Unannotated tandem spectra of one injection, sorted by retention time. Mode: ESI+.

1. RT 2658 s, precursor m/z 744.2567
masses = [184.0649,223.0438,281.0946,297.0424,340.9962,355.1701,371.0991,429.1012,430.0094,445.1384,519.1710,651.2594,667.0879,681.2031,684.6505,688.5012]
heights = [5.7,3.1,5.7,4.0,6.0,24.1,27.7,100.0,3.0,34.9,4.9,6.2,35.2,35.5,4.7,3.1]

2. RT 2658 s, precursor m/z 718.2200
masses = [184.1033,281.0567,283.0204,341.1186,355.0919,356.1043,357.0703,371.0286,372.1909,373.0374,429.0446,430.1202,431.0988,445.1047,446.1732,447.1621,521.1113,653.1006,667.8612,669.0854,683.2444,700.5558]
heights = [13.9,6.6,3.4,3.1,13.0,5.3,11.6,10.7,5.2,15.2,36.9,22.5,65.8,21.5,10.9,32.7,3.4,10.4,5.1,100.0,58.6,8.4]

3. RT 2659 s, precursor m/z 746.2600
masses = [184.0007,194.9767,222.9550,355.0491,356.0858,357.0782,371.0547,372.0090,373.1372,429.0862,430.0524,431.0186,445.1176,446.0661,447.0523,521.1105,575.5878,652.9160,668.2227,669.1401,683.1687,728.6694]
heights = [24.0,6.5,4.6,16.2,9.9,25.4,15.9,9.1,17.1,50.9,35.5,100.0,17.6,18.2,40.6,6.7,21.6,9.9,9.0,67.2,57.6,9.8]

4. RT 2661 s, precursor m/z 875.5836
masses = [217.1477,219.1163,346.2085,362.1433,524.3341,564.2946,579.4805,624.4326,686.5212,742.6362,743.4846,783.6169,787.5525,793.6361,799.5288,828.4948,857.6497]
heights = [3.3,16.3,4.4,7.0,4.0,20.2,3.2,100.0,4.5,4.3,12.6,15.8,4.6,4.9,54.2,6.0,4.8]

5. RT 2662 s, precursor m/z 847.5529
masses = [104.0740,116.9660,157.1932,184.0725,185.0755,195.0353,235.1724,577.4950,685.3159,735.4756]
heights = [4.3,5.3,4.8,100.0,12.8,13.3,4.4,5.5,5.6,5.8]

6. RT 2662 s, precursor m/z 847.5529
masses = [184.1559,195.0556,461.4690,565.4396,577.7567,602.7305,603.6206,606.6960,652.6439,662.7361,674.6740,675.6744,760.5460,768.7087,787.6226,788.6925,789.5886,802.7717,804.0928,811.6479,829.6953,830.6466]
heights = [13.8,11.6,7.3,7.8,7.8,16.8,19.3,7.9,18.6,100.0,8.0,27.6,13.4,7.8,14.7,8.4,10.9,8.7,10.8,8.1,56.2,11.7]

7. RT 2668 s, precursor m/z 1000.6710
masses = [506.3544,583.6971,627.7366,665.8024,685.7479,697.7278,704.7513,717.4576,724.6573,741.0659,744.3538,772.9767,806.6902,815.7897,828.7380,841.6952,848.9060,870.6538,900.7810,942.7516,982.7390,983.6011]
heights = [19.6,17.9,19.4,38.1,21.6,16.2,22.0,24.0,17.1,16.1,26.1,40.2,26.0,22.0,23.9,20.2,19.5,24.0,27.3,49.9,100.0,42.7]

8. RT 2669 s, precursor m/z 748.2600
masses = [184.0010,355.1354,357.0574,358.0204,373.2064,375.1376,429.1561,430.0607,431.0724,432.1838,433.1051,446.2215,447.1391,448.1371,449.1082,496.4304,576.6425,655.3149,671.0107,685.2693,729.6204,730.5835]
heights = [86.4,10.2,19.2,13.3,24.6,12.5,10.9,36.5,100.0,58.4,82.7,14.4,28.8,18.1,22.6,16.7,10.4,13.2,79.7,71.7,10.2,25.6]

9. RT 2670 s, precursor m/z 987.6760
masses = [219.1524,362.2766,564.3881,579.3636,581.3134,624.3801,628.5406,686.4115,743.5016,767.6252,783.5415,787.5183,798.5349,799.5243,828.5525,929.6393,969.8501]
heights = [7.9,9.8,11.3,6.6,3.3,100.0,16.2,5.3,14.4,9.6,63.0,8.7,5.6,58.3,16.6,5.8,3.2]

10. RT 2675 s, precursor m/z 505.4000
masses = [152.9977,221.0949,281.0193,283.0869,305.3300,343.0402,391.3661,417.2506,431.3075,442.3633,445.1692,446.2871,447.3417,459.1051,460.3254,461.2780,469.4663,486.5217,487.4382,488.4349,489.1733,496.9594]
heights = [7.6,7.1,20.7,14.0,6.4,9.3,10.1,18.0,9.8,16.6,15.7,10.6,14.7,7.3,82.0,9.0,10.1,9.2,100.0,37.1,18.9,10.9]

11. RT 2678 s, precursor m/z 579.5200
masses = [123.0641,124.1682,135.0368,136.0471,137.1637,151.1503,165.1946,239.2168,240.2108,241.2867,247.2990,248.2695,249.2611,265.2319,266.2533,267.2313,321.3385,322.2595,323.3137,505.6168,523.4403,561.5461]
heights = [8.9,6.3,10.3,6.5,7.3,10.5,6.7,48.9,47.9,14.4,17.8,17.6,9.2,74.3,100.0,51.8,9.7,12.6,14.4,26.9,8.1,14.1]

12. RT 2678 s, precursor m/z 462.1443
masses = [105.8632,126.0061,149.0226,149.0440,173.8870,205.8957,254.8646,272.9662,338.1289,341.0164,342.0164,359.0270,360.0279,397.4067,430.0889]
heights = [6.0,6.5,7.4,29.9,5.9,6.2,6.9,6.6,6.8,15.7,59.2,31.1,100.0,7.0,24.6]

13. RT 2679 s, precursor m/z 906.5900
masses = [281.1819,286.8951,340.9767,355.1530,429.1187,430.0711,503.1310,585.5950,601.6172,627.6862,633.4591,646.5513,671.5338,688.5133,743.7821,807.7058,819.4431,846.5476,847.9709,848.7462,888.8459,889.8147]
heights = [10.7,17.9,15.8,41.0,97.2,16.3,10.4,11.2,29.5,36.3,9.1,10.6,10.2,9.1,8.6,21.0,9.0,17.1,21.8,100.0,48.6,25.4]

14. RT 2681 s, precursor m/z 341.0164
masses = [97.1349,123.0584,137.1561,151.1592,265.0745,267.2434,281.3185,285.2718,295.2700,296.2068,299.3102,305.3064,322.2289,323.2535,324.9161,326.0478]
heights = [7.3,3.8,4.1,3.6,3.2,19.9,12.2,21.0,5.8,6.8,6.2,3.3,5.3,19.8,100.0,22.2]

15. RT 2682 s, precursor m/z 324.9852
masses = [113.1269,137.1506,139.1122,163.0191,191.1472,207.2372,212.1544,213.1326,227.1922,247.1879,249.2127,265.0587,266.1241,269.0948,279.1934,280.1430,281.2515,283.1219,289.2410,296.2666,307.2100,308.1945]
heights = [3.6,5.5,3.7,4.1,6.7,4.9,6.0,5.5,4.3,4.3,4.3,16.9,5.2,5.4,24.6,10.3,6.2,3.6,17.5,6.5,100.0,10.1]

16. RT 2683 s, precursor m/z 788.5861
masses = [184.0090,603.5962,616.6233,647.5422,648.3722,730.6091,732.5431,770.6045]
heights = [14.2,72.6,14.0,100.0,3.3,13.7,3.3,9.2]

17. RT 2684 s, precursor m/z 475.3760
masses = [83.1124,99.0739,141.0452,148.9470,155.0759,167.0324,169.0682,289.1622,293.3134,303.0724,307.1686,317.2255,321.2150,335.1838,339.3040,363.2339,394.3105,412.2310,419.2615,430.3464,457.4004,458.4570]
heights = [16.2,48.2,70.5,15.6,64.4,10.0,31.4,93.3,4.0,100.0,70.7,44.2,54.7,57.2,36.5,5.9,6.5,5.5,21.7,11.1,27.7,8.7]

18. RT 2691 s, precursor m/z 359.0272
masses = [107.1145,165.2119,184.1473,211.1768,213.1240,229.0310,247.1974,267.1310,271.0305,275.2051,295.2734,296.2278,299.1412,301.2814,304.1563,313.3382,314.2039,317.2274,323.2532,325.2004,341.2289,342.2352]
heights = [6.1,7.9,8.6,6.9,7.2,6.3,10.6,11.0,8.1,8.2,10.7,17.0,21.0,10.6,8.1,36.2,100.0,28.3,6.6,7.0,53.1,23.8]

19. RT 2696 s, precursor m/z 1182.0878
masses = [573.0634,601.0667,673.1140,701.0579,743.3380,1053.0020,1162.6599,1163.8422,1165.0544]
heights = [22.8,61.0,20.7,68.1,3.2,3.3,3.4,6.8,100.0]

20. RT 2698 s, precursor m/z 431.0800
masses = [98.9840,149.0444,150.0433,151.0411,167.0549,225.0424,326.9824,341.0173,342.0172,343.0145,359.0276,360.0281,361.0250,431.0858]
heights = [8.4,29.1,3.9,10.2,5.9,4.4,3.5,13.2,15.1,56.9,21.5,25.4,100.0,19.3]

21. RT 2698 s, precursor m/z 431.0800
masses = [341.0261,342.0219,343.0063,343.8327,361.0135]
heights = [19.7,28.1,100.0,3.1,3.4]

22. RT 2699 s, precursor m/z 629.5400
masses = [204.1427,269.2330,270.1854,341.3158,342.3183,343.3006,611.5973]
heights = [3.2,4.6,5.4,47.9,100.0,60.3,4.5]

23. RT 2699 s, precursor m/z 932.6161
masses = [268.9788,286.9891,287.9926,304.9994]
heights = [3.2,100.0,14.6,4.8]

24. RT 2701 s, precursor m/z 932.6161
masses = [286.9553,287.8783,627.5898]
heights = [20.8,4.5,100.0]

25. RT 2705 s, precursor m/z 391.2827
masses = [113.0717,148.9517,166.9837,261.0707,279.1504,373.2332]
heights = [36.0,100.0,23.4,20.4,97.9,6.5]

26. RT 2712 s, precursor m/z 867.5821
masses = [563.2954,583.4492,594.6361,603.8087,604.6687,607.5676,623.6693,627.4409,679.6637,681.7401,682.6926,695.0636,727.5458,737.4709,780.7570,782.6501,807.4883,808.7349,809.6606,822.7395,849.5619,850.5422]
heights = [13.0,13.6,15.1,21.4,100.0,38.6,22.3,19.6,12.7,27.7,67.9,16.7,13.5,11.5,20.3,70.1,35.0,12.0,41.2,22.7,81.9,18.6]

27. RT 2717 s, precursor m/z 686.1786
masses = [149.0445,184.0719,219.1729,221.0854,223.0629,225.0418,239.0922,281.0497,285.0082,299.0604,327.7251,341.0193,343.0150,355.0684,356.0664,357.0675,359.0242,360.0292,361.0228,429.0837,456.1736,504.7243]
heights = [7.6,5.5,7.0,5.2,24.5,15.1,4.6,14.9,33.0,22.5,3.7,7.4,6.3,100.0,5.0,7.1,16.3,6.7,15.7,5.0,3.6,3.5]

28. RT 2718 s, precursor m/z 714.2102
masses = [266.9545,355.0877,371.0582,371.9656,373.1243,429.2193,531.5473,573.5865,616.6696,654.5664,655.4852,656.6499,696.4017]
heights = [3.8,72.9,100.0,3.1,3.5,3.2,4.4,6.0,3.9,4.6,59.3,3.5,7.5]

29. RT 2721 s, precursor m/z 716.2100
masses = [183.9416,341.1510,355.0352,356.0430,357.0987,371.1148,372.0247,373.0735,374.0933,429.2028,433.4119,445.1205,532.5553,547.4879,575.6711,656.5280,657.5298,666.9420,681.3069,697.6619,698.5371,699.6653]
heights = [100.0,8.8,85.8,17.9,38.7,76.2,41.0,87.0,13.0,50.5,7.5,17.8,12.4,36.6,25.6,39.1,27.7,39.8,18.7,23.3,21.8,12.7]

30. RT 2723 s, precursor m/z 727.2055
masses = [184.0198,543.4453,544.4296,562.4852,607.6484,629.6154,664.5721,667.4407,668.4774,669.5199,681.5563,682.4730,683.6179,708.6111,709.5089]
heights = [5.1,13.7,11.1,5.0,3.7,8.8,3.3,79.9,54.7,3.9,36.2,100.0,3.0,3.1,4.9]

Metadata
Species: Mus musculus
MS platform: LTQ Orbitrap Velos
Material: lung
Time: 2 days
Method: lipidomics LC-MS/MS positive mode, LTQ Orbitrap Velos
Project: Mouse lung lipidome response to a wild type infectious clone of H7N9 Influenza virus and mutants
